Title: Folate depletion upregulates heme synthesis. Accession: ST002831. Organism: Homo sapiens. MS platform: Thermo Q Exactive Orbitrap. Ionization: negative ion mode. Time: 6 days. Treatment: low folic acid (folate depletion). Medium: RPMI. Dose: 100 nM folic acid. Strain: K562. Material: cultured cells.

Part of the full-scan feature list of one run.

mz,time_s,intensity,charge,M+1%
380.062,175,1.2e5,1,42
233.030,176,5.0e5,-,-
211.036,176,3.7e5,-,-
237.052,176,3.4e5,-,-
311.052,176,2.3e5,-,-
72.009,176,1.9e5,-,-
338.063,176,1.4e5,-,-
243.062,176,1.3e5,-,-
341.063,176,1.3e5,-,-
359.073,176,1.0e5,-,-
358.114,176,1.0e5,-,-
262.064,176,9.9e4,-,-
364.115,176,9.3e4,-,-
374.109,176,9.2e4,-,-
235.036,176,8.9e4,-,-
319.086,176,7.5e4,1,20
415.088,176,7.5e4,-,-
286.093,178,3.3e5,1,5
355.078,178,2.3e5,-,-
315.036,178,2.2e5,-,-
97.012,178,1.8e5,-,-
292.107,178,1.5e5,-,-
271.065,178,1.5e5,-,-
353.061,178,1.4e5,-,-
245.946,178,1.3e5,-,-
381.046,178,1.2e5,-,-
414.087,178,1.2e5,-,-
414.068,178,1.1e5,-,-
361.088,178,8.9e4,-,-
419.064,179,2.4e5,-,-
471.095,179,7.7e4,-,-
443.094,180,5.3e5,1,25
239.535,180,4.7e5,-,-
253.046,180,4.4e5,-,-
213.051,180,3.1e5,-,-
328.067,180,3.1e5,-,-
115.051,180,2.7e5,-,-
358.078,180,2.7e5,-,-
356.099,180,2.2e5,1,8
125.024,180,1.9e5,-,-
